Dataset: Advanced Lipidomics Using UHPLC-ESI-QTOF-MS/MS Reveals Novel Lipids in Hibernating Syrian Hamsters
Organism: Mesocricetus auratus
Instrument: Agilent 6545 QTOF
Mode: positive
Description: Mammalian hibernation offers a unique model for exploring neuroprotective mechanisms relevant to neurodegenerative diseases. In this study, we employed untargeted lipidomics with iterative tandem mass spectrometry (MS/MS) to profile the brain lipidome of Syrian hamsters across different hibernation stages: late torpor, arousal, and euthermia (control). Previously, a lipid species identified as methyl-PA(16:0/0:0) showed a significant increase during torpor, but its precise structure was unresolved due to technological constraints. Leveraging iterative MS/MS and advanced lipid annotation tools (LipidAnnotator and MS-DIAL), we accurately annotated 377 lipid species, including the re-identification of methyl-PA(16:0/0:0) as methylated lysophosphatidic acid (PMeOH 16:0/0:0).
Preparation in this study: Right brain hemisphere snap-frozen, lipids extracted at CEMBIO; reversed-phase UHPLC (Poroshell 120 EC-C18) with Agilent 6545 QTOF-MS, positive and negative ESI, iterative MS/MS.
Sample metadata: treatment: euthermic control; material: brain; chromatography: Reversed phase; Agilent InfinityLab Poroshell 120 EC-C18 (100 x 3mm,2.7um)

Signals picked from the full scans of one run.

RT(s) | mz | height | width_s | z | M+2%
627 | 748.586 | 3.6e4 | 14 | 1 | 10
627 | 718.574 | 2.2e4 | 13 | 1 | -
630 | 224.128 | 3.8e4 | 103 | - | -
637 | 118.087 | 2.9e5 | 97 | 1 | 1
640 | 222.112 | 1.8e4 | 102 | - | -
646 | 744.590 | 1.7e4 | 16 | 1 | -
648 | 774.602 | 9.7e4 | 17 | 1 | -
649 | 752.559 | 8.3e4 | 12 | 1 | 10
649 | 796.523 | 7.1e3 | 11 | 1 | -
650 | 774.541 | 1.6e4 | 12 | 1 | -
652 | 720.590 | 3.9e4 | 15 | 1 | 10
656 | 832.653 | 1.2e4 | 14 | 1 | -
657 | 798.541 | 5.0e4 | 11 | 1 | -
657 | 815.635 | 3.3e4 | 10 | 1 | 12
657 | 820.522 | 1.9e4 | 12 | 1 | -
657 | 780.573 | 1.3e4 | 21 | 1 | -
658 | 776.560 | 2.7e5 | 11 | 1 | -
658 | 834.612 | 3.2e4 | 11 | 1 | -
661 | 812.617 | 1.6e4 | 17 | 1 | 16
661 | 894.669 | 1.1e4 | 12 | 1 | -
662 | 836.620 | 4.0e4 | 15 | 1 | -
665 | 770.605 | 2.0e4 | 13 | 1 | -
666 | 778.574 | 1.1e5 | 12 | 1 | -
666 | 800.555 | 2.1e4 | 13 | 1 | 19
666 | 822.537 | 7.6e3 | 14 | 1 | 19
667 | 746.608 | 5.5e5 | 13 | 1 | 9
667 | 804.659 | 8.4e4 | 13 | 1 | 11
667 | 768.588 | 2.1e4 | 12 | 1 | -
667 | 812.697 | 1.3e4 | 9 | 1 | 18
668 | 702.544 | 2.2e5 | 9 | 1 | 8
668 | 724.525 | 3.9e4 | 10 | 1 | 9
668 | 760.595 | 3.3e4 | 11 | 1 | -
669 | 805.579 | 8.4e3 | 12 | 1 | 18
671 | 841.650 | 8.1e3 | 14 | 1 | 17
673 | 754.619 | 4.0e4 | 8 | 1 | 14
674 | 794.612 | 2.8e5 | 8 | 1 | 10
674 | 794.571 | 8.8e4 | 7 | 1 | -
674 | 852.622 | 1.8e4 | 6 | 1 | 17
674 | 816.552 | 1.6e4 | 7 | 1 | 13
674 | 810.588 | 1.0e4 | 5 | 1 | -
674 | 770.571 | 7.4e3 | 6 | 1 | -
675 | 830.683 | 1.6e5 | 7 | 1 | 11
675 | 395.305 | 9.5e3 | 27 | 1 | 9
675 | 409.321 | 9.1e3 | 26 | 1 | -
675 | 443.305 | 7.8e3 | 27 | - | -
675 | 423.336 | 7.2e3 | 26 | - | -
676 | 838.632 | 3.6e4 | 7 | 1 | 14
676 | 896.684 | 1.5e4 | 7 | 1 | 18
677 | 820.629 | 4.7e5 | 7 | 1 | 11
677 | 856.700 | 3.4e5 | 5 | 1 | 12
677 | 772.625 | 1.3e5 | 9 | 1 | 11
677 | 786.613 | 1.1e5 | 6 | 1 | -
677 | 798.646 | 1.1e5 | 6 | 1 | 11
677 | 780.635 | 7.2e4 | 6 | 1 | 12
677 | 772.523 | 2.5e4 | 11 | 1 | -
677 | 836.605 | 2.0e4 | 6 | 1 | -
677 | 696.650 | 1.2e4 | 13 | 1 | 14
678 | 728.561 | 6.0e5 | 8 | 1 | 8
678 | 750.541 | 1.0e5 | 9 | 1 | -
678 | 810.612 | 6.4e4 | 6 | 1 | -
679 | 752.560 | 4.5e5 | 7 | 1 | 8
679 | 1480.107 | 8.2e3 | 6 | 1 | 38
680 | 774.541 | 9.0e4 | 6 | 1 | -
680 | 796.523 | 1.7e4 | 8 | 1 | -
681 | 624.606 | 3.9e6 | 6 | 1 | 8
681 | 566.552 | 6.2e5 | 6 | 1 | 6
681 | 548.541 | 3.7e5 | 6 | 1 | 6
681 | 588.534 | 2.6e5 | 7 | 1 | 6
681 | 1154.076 | 5.2e4 | 5 | 1 | 28
681 | 604.506 | 1.8e4 | 7 | 1 | 13
681 | 543.343 | 1.4e4 | 10 | - | -
684 | 759.639 | 4.1e5 | 7 | 1 | 9
684 | 781.622 | 5.4e4 | 6 | 1 | 12
684 | 634.541 | 3.0e4 | 7 | 1 | 10
684 | 639.496 | 2.0e4 | 6 | 1 | 12
686 | 762.604 | 3.4e6 | 6 | 1 | 10
686 | 820.656 | 1.1e6 | 6 | 1 | 11
686 | 784.584 | 2.6e5 | 5 | 1 | 9
686 | 785.653 | 5.2e4 | 6 | 1 | 11
686 | 800.556 | 1.8e4 | 7 | 1 | -
686 | 866.586 | 1.4e4 | 7 | 1 | 18
686 | 1524.193 | 7.4e3 | 5 | 1 | 46
687 | 838.634 | 2.2e5 | 6 | 1 | 11
687 | 896.686 | 6.0e4 | 6 | 1 | 16
687 | 860.614 | 1.3e4 | 6 | 1 | -
688 | 824.662 | 3.5e4 | 6 | 1 | 16
688 | 882.714 | 1.6e4 | 5 | 1 | 17
689 | 806.650 | 2.5e4 | 6 | 1 | 17
689 | 1550.208 | 1.1e4 | 6 | 1 | 44
689 | 862.625 | 8.9e3 | 6 | 1 | -
689 | 798.093 | 7.4e3 | 6 | 1 | -
690 | 778.617 | 7.1e4 | 5 | 1 | -
690 | 756.635 | 5.3e4 | 5 | 1 | 11
690 | 754.575 | 4.9e4 | 7 | 1 | 12
690 | 814.688 | 4.6e4 | 5 | 1 | 13
690 | 660.556 | 2.5e4 | 6 | 1 | 9
690 | 776.557 | 1.1e4 | 16 | 1 | -
690 | 770.570 | 1.0e4 | 5 | 1 | -
690 | 738.624 | 8.8e3 | 5 | 1 | 19
690 | 665.512 | 7.0e3 | 6 | 1 | -
